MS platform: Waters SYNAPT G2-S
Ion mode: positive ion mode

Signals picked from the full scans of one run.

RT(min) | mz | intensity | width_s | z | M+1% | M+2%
0.43 | 296.906 | 3.5e2 | 40 | - | - | -
0.43 | 246.893 | 2.7e2 | 56 | - | - | -
0.51 | 250.899 | 5.3e2 | 36 | - | - | -
0.51 | 307.859 | 2.5e2 | 20 | - | - | -
0.51 | 195.929 | 1.4e2 | 20 | - | - | -
0.57 | 109.959 | 9.6e2 | 12 | - | - | -
0.57 | 245.864 | 9.4e2 | 41 | - | - | -
0.57 | 182.986 | 9.1e2 | 33 | - | - | -
0.57 | 218.867 | 7.9e2 | 33 | - | - | -
0.57 | 244.867 | 7.3e2 | 40 | - | - | -
0.57 | 248.863 | 7.0e2 | 20 | - | - | -
0.57 | 247.863 | 4.9e2 | 45 | - | - | -
0.57 | 272.878 | 4.4e2 | 48 | - | - | -
0.57 | 143.981 | 3.7e2 | 33 | - | - | -
0.57 | 259.853 | 1.7e2 | 36 | - | - | -
0.63 | 429.241 | 2.3e2 | 28 | - | - | -
0.63 | 298.843 | 2.2e2 | 20 | - | - | -
0.63 | 338.862 | 2.1e2 | 40 | - | - | -
0.63 | 273.893 | 1.9e2 | 45 | - | - | -
0.63 | 375.852 | 1.8e2 | 40 | - | - | -
0.71 | 307.861 | 4.0e2 | 36 | - | - | -
0.71 | 193.919 | 3.4e2 | 33 | - | - | -
0.77 | 171.099 | 8.8e2 | 28 | - | - | -
0.77 | 127.956 | 7.7e2 | 25 | - | - | -
0.77 | 195.948 | 5.9e2 | 17 | - | - | -
0.77 | 215.089 | 5.1e2 | 17 | - | - | -
0.77 | 140.969 | 5.1e2 | 33 | - | - | -
0.77 | 142.991 | 4.0e2 | 36 | - | - | -
0.77 | 244.916 | 3.2e2 | 40 | - | - | -
0.77 | 178.989 | 2.9e2 | 40 | - | - | -
0.77 | 113.978 | 2.7e2 | 48 | - | - | -
0.77 | 254.891 | 2.6e2 | 72 | - | - | -
0.77 | 156.890 | 2.5e2 | 40 | - | - | -
0.77 | 391.823 | 2.4e2 | 36 | - | - | -
0.77 | 347.819 | 2.4e2 | 36 | - | - | -
0.77 | 342.186 | 2.2e2 | 28 | - | - | -
0.77 | 381.228 | 1.9e2 | 36 | - | - | -
0.77 | 350.199 | 1.9e2 | 36 | - | - | -
0.77 | 116.029 | 1.8e2 | 25 | - | - | -
0.77 | 197.894 | 1.7e2 | 21 | - | - | -
0.85 | 295.194 | 6.5e2 | 64 | - | - | -
0.85 | 310.938 | 2.5e2 | 33 | - | - | -
0.85 | 205.933 | 2.3e2 | 20 | - | - | -
0.85 | 184.988 | 2.2e2 | 40 | - | - | -
0.85 | 126.987 | 1.9e2 | 44 | - | - | -
0.90 | 172.977 | 9.9e2 | 33 | - | - | -
0.90 | 222.959 | 7.7e2 | 28 | - | - | -
0.90 | 259.911 | 5.8e2 | 16 | - | - | -
0.90 | 383.212 | 3.9e2 | 48 | - | - | -
0.90 | 207.932 | 3.0e2 | 64 | - | - | -
0.90 | 277.881 | 2.5e2 | 33 | - | - | -
0.98 | 101.940 | 6.0e2 | 32 | - | - | -
0.98 | 178.910 | 4.9e2 | 28 | - | - | -
0.98 | 210.929 | 3.7e2 | 36 | - | - | -
0.98 | 408.790 | 2.9e2 | 20 | - | - | -
0.98 | 134.942 | 2.8e2 | 53 | - | - | -
0.98 | 289.930 | 2.3e2 | 25 | - | - | -
0.98 | 124.976 | 1.8e2 | 56 | - | - | -
0.98 | 228.895 | 1.7e2 | 48 | - | - | -
0.98 | 232.083 | 1.6e2 | 41 | - | - | -
1.04 | 163.923 | 2.9e2 | 40 | - | - | -
1.04 | 186.901 | 2.3e2 | 40 | - | - | -
1.10 | 266.915 | 2.7e2 | 56 | - | - | -
1.10 | 308.871 | 2.4e2 | 40 | - | - | -
1.18 | 277.890 | 2.7e2 | 56 | - | - | -
1.18 | 227.884 | 2.6e2 | 64 | - | - | -
1.18 | 133.927 | 2.0e2 | 48 | - | - | -
1.18 | 385.840 | 1.5e2 | 43 | - | - | -
1.23 | 114.972 | 6.9e2 | 44 | - | - | -
1.23 | 269.912 | 6.2e2 | 96 | - | - | -
1.23 | 288.918 | 2.8e2 | 31 | - | - | -
1.23 | 287.920 | 2.5e2 | 36 | - | - | -
1.23 | 115.978 | 1.8e2 | 20 | - | - | -
1.23 | 197.044 | 1.2e2 | 23 | - | - | -
1.23 | 116.950 | 1.2e2 | 28 | - | - | -
1.31 | 213.922 | 4.4e2 | 31 | - | - | -
1.31 | 244.896 | 2.4e2 | 33 | - | - | -
1.31 | 189.943 | 2.0e2 | 51 | - | - | -
1.31 | 192.937 | 2.0e2 | 48 | - | - | -
1.37 | 221.163 | 2.7e2 | 72 | - | - | -
1.37 | 234.943 | 2.6e2 | 41 | - | - | -
1.37 | 369.196 | 2.4e2 | 49 | - | - | -
1.37 | 256.892 | 2.0e2 | 16 | - | - | -
1.45 | 237.935 | 5.4e2 | 20 | - | - | -
1.45 | 141.071 | 2.2e2 | 36 | - | - | -
1.45 | 215.089 | 1.8e2 | 20 | - | - | -
1.51 | 111.021 | 6.8e2 | 28 | - | - | -
1.51 | 232.987 | 4.8e2 | 76 | - | - | -
1.51 | 156.964 | 2.8e2 | 36 | - | - | -
1.51 | 265.118 | 2.5e2 | 48 | - | - | -
1.51 | 226.952 | 2.4e2 | 40 | - | - | -
1.51 | 234.862 | 2.1e2 | 41 | - | - | -
1.51 | 193.901 | 1.5e2 | 31 | - | - | -
1.51 | 280.871 | 1.2e2 | 23 | - | - | -
1.56 | 218.928 | 9.4e2 | 68 | - | - | -
1.56 | 243.884 | 3.8e2 | 43 | - | - | -
1.56 | 296.846 | 3.5e2 | 44 | - | - | -
1.56 | 290.859 | 2.8e2 | 40 | - | - | -
1.56 | 184.056 | 2.0e2 | 71 | - | - | -
1.56 | 304.892 | 1.8e2 | 33 | - | - | -
1.56 | 341.201 | 1.7e2 | 36 | - | - | -
1.56 | 298.875 | 1.5e2 | 31 | - | - | -
1.56 | 207.902 | 1.5e2 | 43 | - | - | -
1.56 | 307.942 | 1.5e2 | 36 | - | - | -
1.64 | 158.961 | 9.9e2 | 93 | - | - | -
1.64 | 124.956 | 5.4e2 | 136 | - | - | -
1.64 | 270.908 | 3.3e2 | 64 | - | - | -
1.64 | 447.173 | 2.3e2 | 59 | - | - | -
1.64 | 242.889 | 1.7e2 | 28 | - | - | -
1.64 | 414.842 | 1.6e2 | 40 | - | - | -
1.70 | 112.956 | 7.9e2 | 81 | - | - | -
1.70 | 197.909 | 3.0e2 | 51 | - | - | -
1.78 | 193.916 | 4.6e2 | 64 | - | - | -
1.78 | 178.122 | 3.9e2 | 81 | - | - | -
1.78 | 416.117 | 2.8e2 | 20 | - | - | -
1.78 | 246.896 | 2.5e2 | 48 | - | - | -
1.84 | 140.991 | 5.4e2 | 57 | - | - | -
1.84 | 122.097 | 3.3e2 | 128 | - | - | -
1.92 | 183.963 | 4.1e2 | 37 | - | - | -
1.97 | 458.127 | 9.2e2 | 17 | - | - | -
1.97 | 215.089 | 7.6e2 | 28 | - | - | -
1.97 | 418.135 | 5.9e2 | 20 | - | - | -
1.97 | 187.095 | 3.3e2 | 25 | - | - | -
1.97 | 273.857 | 2.4e2 | 53 | - | - | -
1.97 | 254.891 | 2.2e2 | 37 | - | - | -
2.03 | 201.074 | 9.5e2 | 23 | - | - | -
2.03 | 389.180 | 6.4e2 | 15 | - | - | -
2.03 | 138.972 | 5.6e2 | 48 | - | - | -
2.03 | 179.990 | 3.4e2 | 53 | - | - | -
2.03 | 272.880 | 3.1e2 | 93 | - | - | -
2.11 | 114.091 | 8.3e2 | 28 | - | - | -
2.11 | 363.163 | 8.1e2 | 17 | - | - | -
2.11 | 528.305 | 7.4e2 | 20 | - | - | -
2.11 | 201.110 | 6.6e2 | 20 | - | - | -
2.11 | 688.346 | 6.4e2 | 20 | - | - | -
2.11 | 409.235 | 6.1e2 | 17 | - | - | -
2.11 | 538.313 | 6.0e2 | 40 | - | - | -
2.11 | 603.292 | 5.8e2 | 35 | - | - | -
2.11 | 580.358 | 5.8e2 | 52 | - | - | -
2.11 | 766.539 | 5.0e2 | 28 | - | - | -
2.11 | 495.157 | 4.5e2 | 32 | - | - | -
2.11 | 807.581 | 3.9e2 | 28 | - | - | -
2.11 | 257.100 | 3.2e2 | 20 | - | - | -
2.11 | 104.008 | 2.4e2 | 52 | - | - | -
2.17 | 758.572 | 1.0e3 | 17 | - | - | -
2.17 | 142.961 | 9.0e2 | 81 | - | - | -
2.17 | 259.115 | 7.3e2 | 24 | - | - | -
2.17 | 564.329 | 7.1e2 | 28 | - | - | -
2.17 | 566.344 | 6.8e2 | 32 | - | - | -
2.17 | 245.136 | 6.8e2 | 17 | - | - | -
2.17 | 154.967 | 6.8e2 | 37 | - | - | -
2.17 | 783.569 | 5.8e2 | 45 | - | - | -
2.17 | 786.602 | 5.5e2 | 32 | - | - | -
2.17 | 313.274 | 4.3e2 | 52 | - | - | -
2.17 | 675.224 | 3.7e2 | 25 | - | - | -
2.17 | 229.068 | 3.4e2 | 20 | - | - | -
2.17 | 594.338 | 3.1e2 | 25 | - | - | -
2.17 | 242.883 | 3.0e2 | 44 | - | - | -
2.17 | 124.087 | 2.7e2 | 61 | - | - | -
2.17 | 309.150 | 2.2e2 | 81 | - | - | -
2.17 | 341.304 | 2.1e2 | 28 | - | - | -
2.25 | 373.146 | 7.3e2 | 17 | - | - | -
2.25 | 606.378 | 6.1e2 | 33 | - | - | -
2.25 | 275.145 | 5.3e2 | 24 | - | - | -
2.25 | 223.094 | 5.3e2 | 40 | - | - | -
2.25 | 195.099 | 5.1e2 | 40 | - | - | -
2.25 | 229.104 | 4.8e2 | 40 | - | - | -
2.25 | 659.252 | 4.1e2 | 21 | - | - | -
2.25 | 620.392 | 3.0e2 | 28 | - | - | -
2.25 | 575.502 | 2.6e2 | 65 | - | - | -
2.25 | 373.812 | 2.1e2 | 37 | - | - | -
2.25 | 662.398 | 2.0e2 | 37 | - | - | -
2.31 | 100.932 | 6.1e2 | 77 | - | - | -
2.31 | 122.964 | 5.3e2 | 52 | - | - | -
2.31 | 578.344 | 5.2e2 | 37 | - | - | -
2.31 | 580.364 | 5.2e2 | 25 | - | - | -
2.31 | 846.510 | 4.8e2 | 17 | - | - | -
2.31 | 808.572 | 4.2e2 | 52 | - | - | -
2.31 | 662.366 | 4.0e2 | 25 | - | - | -
2.31 | 280.097 | 4.0e2 | 72 | - | - | -
2.31 | 728.403 | 3.4e2 | 28 | - | - | -
2.31 | 291.864 | 3.3e2 | 141 | - | - | -
2.31 | 634.369 | 3.3e2 | 48 | - | - | -
2.31 | 592.358 | 3.1e2 | 48 | - | - | -
2.31 | 197.078 | 3.0e2 | 32 | - | - | -
2.31 | 145.929 | 2.8e2 | 78 | - | - | -
2.31 | 608.392 | 2.5e2 | 90 | - | - | -
2.39 | 277.096 | 5.8e2 | 20 | - | - | -
2.39 | 790.541 | 5.4e2 | 101 | - | - | -
2.39 | 273.131 | 4.1e2 | 50 | - | - | -
2.39 | 195.121 | 2.8e2 | 57 | - | - | -
2.39 | 594.375 | 2.7e2 | 37 | - | - | -
2.39 | 624.506 | 2.2e2 | 40 | - | - | -
2.45 | 780.557 | 5.5e2 | 45 | - | - | -
2.45 | 792.555 | 3.5e2 | 60 | - | - | -
2.45 | 193.084 | 2.6e2 | 57 | - | - | -
2.45 | 622.373 | 2.3e2 | 37 | - | - | -
2.45 | 114.959 | 2.0e2 | 32 | - | - | -
2.51 | 199.094 | 8.8e2 | 32 | - | - | -
2.51 | 125.964 | 5.0e2 | 206 | - | - | -
2.51 | 174.128 | 4.4e2 | 61 | - | - | -
2.51 | 786.505 | 3.3e2 | 57 | - | - | -
2.51 | 704.575 | 3.3e2 | 35 | - | - | -
2.51 | 158.002 | 2.5e2 | 41 | - | - | -
2.51 | 257.135 | 2.1e2 | 15 | - | - | -
2.59 | 741.526 | 3.4e2 | 60 | - | - | -
2.59 | 767.534 | 3.1e2 | 41 | - | - | -
2.59 | 810.492 | 2.3e2 | 28 | - | - | -
2.59 | 507.201 | 1.8e2 | 17 | - | - | -
2.64 | 154.990 | 5.8e2 | 255 | - | - | -
2.64 | 828.546 | 3.0e2 | 52 | - | - | -
2.64 | 627.534 | 2.9e2 | 93 | - | - | -
2.64 | 178.992 | 2.9e2 | 57 | - | - | -
2.64 | 226.951 | 2.7e2 | 61 | - | - | -
2.64 | 788.521 | 2.7e2 | 61 | - | - | -
2.64 | 119.089 | 2.4e2 | 48 | - | - | -
2.64 | 830.520 | 2.4e2 | 25 | - | - | -
2.72 | 256.083 | 2.6e2 | 37 | - | - | -
2.72 | 255.120 | 2.4e2 | 24 | - | - | -
2.78 | 623.503 | 5.3e2 | 68 | - | - | -
2.78 | 308.870 | 3.7e2 | 28 | - | - | -
2.78 | 830.560 | 3.2e2 | 37 | - | - | -
2.78 | 209.939 | 2.6e2 | 57 | - | - | -
2.86 | 740.527 | 8.9e2 | 28 | - | - | -
2.86 | 207.099 | 5.3e2 | 90 | - | - | -
2.86 | 604.356 | 4.6e2 | 40 | - | - | -
2.86 | 828.504 | 3.8e2 | 93 | - | - | -
2.86 | 124.965 | 3.5e2 | 53 | - | - | -
2.86 | 149.907 | 3.4e2 | 48 | - | - | -
2.86 | 251.125 | 3.1e2 | 48 | - | - | -
2.86 | 248.958 | 2.7e2 | 101 | - | - | -
2.92 | 102.013 | 7.9e2 | 250 | - | - | -
2.92 | 786.596 | 4.4e2 | 53 | 1 | 62 | -
2.98 | 703.574 | 8.9e2 | 45 | - | - | -
2.98 | 209.115 | 6.0e2 | 28 | - | - | -
2.98 | 290.074 | 3.9e2 | 181 | - | - | -
2.98 | 756.552 | 3.9e2 | 73 | - | - | -
2.98 | 110.976 | 3.7e2 | 77 | - | - | -
2.98 | 232.082 | 3.1e2 | 33 | - | - | -
2.98 | 218.109 | 2.7e2 | 35 | - | - | -
2.98 | 125.972 | 2.6e2 | 45 | - | - | -
2.98 | 788.613 | 2.5e2 | 53 | - | - | -
3.06 | 413.207 | 4.3e2 | 23 | - | - | -
3.06 | 131.974 | 2.9e2 | 178 | - | - | -
3.06 | 145.930 | 2.6e2 | 57 | - | - | -
3.06 | 272.879 | 2.3e2 | 40 | - | - | -
3.12 | 287.147 | 5.3e2 | 25 | - | - | -
3.12 | 766.545 | 4.9e2 | 23 | - | - | -
3.12 | 769.558 | 4.7e2 | 150 | - | - | -
3.12 | 313.905 | 4.6e2 | 105 | - | - | -
3.12 | 181.072 | 3.1e2 | 238 | - | - | -
3.12 | 295.837 | 3.0e2 | 65 | - | - | -
3.12 | 832.581 | 3.0e2 | 73 | - | - | -
3.12 | 383.167 | 2.6e2 | 28 | - | - | -
3.12 | 267.899 | 2.5e2 | 32 | - | - | -
3.12 | 309.179 | 2.4e2 | 80 | - | - | -
3.12 | 150.914 | 2.3e2 | 113 | - | - | -
3.12 | 241.104 | 2.2e2 | 28 | - | - | -
3.12 | 118.065 | 2.0e2 | 45 | - | - | -
3.12 | 127.956 | 1.7e2 | 41 | - | - | -
3.20 | 479.331 | 4.1e2 | 65 | - | - | -
3.20 | 237.936 | 4.0e2 | 68 | - | - | -
3.20 | 785.588 | 3.3e2 | 154 | - | - | -
3.20 | 333.093 | 2.9e2 | 32 | - | - | -
3.20 | 335.167 | 2.7e2 | 48 | - | - | -
3.20 | 369.195 | 2.0e2 | 64 | - | - | -
3.20 | 804.502 | 1.9e2 | 33 | - | - | -
3.25 | 285.130 | 7.2e2 | 33 | - | - | -
3.25 | 135.992 | 5.5e2 | 73 | - | - | -
3.25 | 115.979 | 4.5e2 | 229 | - | - | -
3.25 | 209.945 | 3.9e2 | 36 | - | - | -
3.25 | 704.580 | 3.4e2 | 45 | - | - | -
3.25 | 158.003 | 3.2e2 | 85 | - | - | -
3.25 | 580.360 | 2.4e2 | 23 | - | - | -
3.25 | 232.892 | 1.8e2 | 35 | - | - | -
3.33 | 295.193 | 4.0e2 | 77 | - | - | -
3.33 | 717.524 | 3.2e2 | 88 | - | - | -
3.33 | 804.549 | 3.1e2 | 150 | - | - | -
3.33 | 353.195 | 1.9e2 | 33 | - | - | -
3.39 | 783.573 | 7.4e2 | 109 | - | - | -
3.39 | 282.221 | 4.3e2 | 133 | - | - | -
3.39 | 124.087 | 4.2e2 | 56 | - | - | -
3.39 | 792.545 | 2.4e2 | 57 | - | - | -
3.39 | 259.113 | 2.1e2 | 25 | - | - | -
3.39 | 375.851 | 1.7e2 | 28 | - | - | -
3.45 | 759.572 | 9.5e2 | 150 | - | - | -
3.45 | 780.550 | 6.5e2 | 65 | 1 | 66 | -
3.45 | 289.162 | 3.7e2 | 48 | - | - | -
3.45 | 197.912 | 3.4e2 | 25 | - | - | -
3.45 | 744.552 | 3.3e2 | 150 | - | - | -
3.53 | 181.047 | 5.7e2 | 23 | - | - | -
3.59 | 183.961 | 3.8e2 | 52 | - | - | -
3.59 | 220.935 | 3.4e2 | 53 | - | - | -
3.59 | 116.963 | 2.5e2 | 32 | - | - | -
3.59 | 373.814 | 2.3e2 | 96 | - | - | -
3.67 | 269.910 | 4.1e2 | 25 | - | - | -
3.67 | 808.592 | 2.7e2 | 53 | - | - | -
3.67 | 189.935 | 2.6e2 | 28 | - | - | -
3.72 | 767.543 | 4.2e2 | 100 | - | - | -
3.72 | 311.166 | 3.2e2 | 35 | - | - | -
3.72 | 762.504 | 2.7e2 | 128 | - | - | -
3.72 | 357.840 | 2.4e2 | 36 | - | - | -
3.72 | 223.988 | 2.3e2 | 28 | - | - | -
3.72 | 136.112 | 2.3e2 | 45 | - | - | -
3.72 | 160.989 | 1.5e2 | 25 | - | - | -
3.80 | 807.570 | 7.6e2 | 138 | - | - | -
3.80 | 314.086 | 5.3e2 | 28 | - | - | -
3.80 | 144.992 | 4.5e2 | 72 | - | - | -
3.80 | 264.933 | 3.7e2 | 148 | - | - | -
3.80 | 148.113 | 3.2e2 | 33 | - | - | -
3.80 | 114.091 | 2.3e2 | 53 | - | - | -
3.86 | 142.961 | 7.8e2 | 61 | - | - | -
3.86 | 780.551 | 6.0e2 | 93 | - | - | -
3.86 | 786.500 | 4.8e2 | 88 | - | - | -
3.86 | 100.510 | 4.0e2 | 222 | - | - | -
3.86 | 119.089 | 2.5e2 | 113 | - | - | -
3.86 | 133.993 | 2.1e2 | 20 | - | - | -
3.86 | 130.050 | 1.9e2 | 48 | - | - | -
3.86 | 380.229 | 1.8e2 | 15 | - | - | -
3.86 | 234.943 | 1.5e2 | 43 | - | - | -
3.92 | 172.153 | 2.7e2 | 96 | - | - | -
3.92 | 742.527 | 2.5e2 | 20 | - | - | -
3.92 | 301.142 | 2.4e2 | 65 | - | - | -
3.92 | 383.171 | 2.0e2 | 28 | - | - | -
3.92 | 298.090 | 1.8e2 | 48 | - | - | -
3.92 | 502.328 | 1.7e2 | 32 | - | - | -
4.00 | 171.120 | 3.9e2 | 69 | - | - | -
4.00 | 732.557 | 2.4e2 | 48 | - | - | -
4.00 | 293.208 | 2.3e2 | 76 | - | - | -
4.00 | 237.932 | 1.7e2 | 36 | - | - | -
4.06 | 258.149 | 8.0e2 | 32 | - | - | -
4.06 | 301.075 | 7.1e2 | 213 | - | - | -
4.06 | 220.112 | 4.4e2 | 138 | - | - | -
4.06 | 178.991 | 3.0e2 | 149 | - | - | -
4.06 | 142.988 | 2.6e2 | 45 | - | - | -
4.06 | 599.507 | 2.6e2 | 48 | - | - | -
4.06 | 227.090 | 2.6e2 | 45 | - | - | -
4.06 | 342.184 | 2.5e2 | 45 | - | - | -
4.06 | 197.909 | 2.4e2 | 48 | - | - | -
4.06 | 165.983 | 1.6e2 | 53 | - | - | -
4.14 | 161.096 | 7.7e2 | 32 | - | - | -
4.14 | 790.534 | 5.8e2 | 52 | - | - | -
4.14 | 479.245 | 3.4e2 | 33 | - | - | -
4.14 | 237.940 | 3.0e2 | 25 | - | - | -
4.14 | 333.099 | 2.6e2 | 45 | - | - | -
4.14 | 234.933 | 1.7e2 | 32 | - | - | -
4.19 | 288.920 | 4.8e2 | 72 | - | - | -
4.19 | 359.168 | 2.4e2 | 56 | - | - | -
4.19 | 269.209 | 2.3e2 | 20 | - | - | -
4.19 | 397.190 | 2.1e2 | 65 | - | - | -
4.19 | 832.534 | 1.9e2 | 45 | - | - | -
4.27 | 177.127 | 4.7e2 | 40 | - | - | -
4.27 | 133.064 | 4.0e2 | 32 | - | - | -
4.27 | 165.991 | 3.1e2 | 56 | - | - | -
4.27 | 812.517 | 2.5e2 | 36 | - | - | -
4.27 | 766.521 | 2.4e2 | 32 | - | - | -
4.27 | 243.882 | 2.0e2 | 36 | - | - | -
4.27 | 283.225 | 1.7e2 | 45 | - | - | -
4.27 | 159.117 | 1.5e2 | 48 | - | - | -
4.33 | 199.181 | 5.7e2 | 56 | - | - | -
4.33 | 209.940 | 4.1e2 | 109 | - | - | -
4.33 | 429.240 | 3.6e2 | 222 | - | - | -
4.33 | 221.162 | 3.3e2 | 186 | - | - | -
4.33 | 133.927 | 3.2e2 | 118 | - | - | -
4.33 | 267.901 | 3.1e2 | 138 | - | - | -
4.33 | 145.954 | 2.6e2 | 105 | - | - | -
4.33 | 154.049 | 1.5e2 | 36 | - | - | -
4.39 | 116.976 | 8.2e2 | 15 | - | - | -
4.39 | 205.060 | 6.6e2 | 28 | - | - | -
4.39 | 354.076 | 3.5e2 | 25 | - | - | -
4.39 | 191.933 | 3.4e2 | 56 | - | - | -
4.39 | 179.991 | 3.4e2 | 161 | - | - | -
4.39 | 288.923 | 2.7e2 | 48 | - | - | -
4.39 | 104.009 | 2.0e2 | 72 | - | - | -
4.39 | 506.359 | 1.9e2 | 45 | - | - | -
4.47 | 269.912 | 3.2e2 | 41 | - | - | -
4.47 | 189.936 | 2.7e2 | 73 | - | - | -
4.47 | 783.584 | 2.5e2 | 40 | - | - | -
4.47 | 739.507 | 2.2e2 | 32 | - | - | -
4.47 | 119.957 | 1.6e2 | 28 | - | - | -
4.53 | 149.060 | 7.2e2 | 36 | - | - | -
4.53 | 272.878 | 3.2e2 | 93 | - | - | -
4.53 | 207.985 | 3.1e2 | 52 | - | - | -
4.53 | 308.870 | 2.2e2 | 32 | - | - | -
4.61 | 681.328 | 7.2e2 | 20 | - | - | -
4.61 | 109.970 | 6.7e2 | 28 | - | - | -
4.61 | 716.522 | 6.3e2 | 68 | - | - | -
4.61 | 142.959 | 4.6e2 | 68 | - | - | -
4.61 | 171.100 | 3.7e2 | 105 | - | - | -
4.61 | 105.034 | 3.5e2 | 23 | - | - | -
4.61 | 280.097 | 3.5e2 | 72 | - | - | -
4.61 | 138.993 | 2.9e2 | 40 | - | - | -
4.61 | 179.106 | 2.2e2 | 32 | - | - | -
4.61 | 207.098 | 2.2e2 | 23 | - | - | -
4.61 | 266.914 | 2.1e2 | 48 | - | - | -
4.61 | 109.962 | 1.6e2 | 32 | - | - | -
4.66 | 333.095 | 3.7e2 | 25 | - | - | -
4.66 | 784.590 | 3.3e2 | 36 | - | - | -
4.66 | 130.008 | 3.0e2 | 72 | - | - | -
4.66 | 217.860 | 2.1e2 | 105 | - | - | -
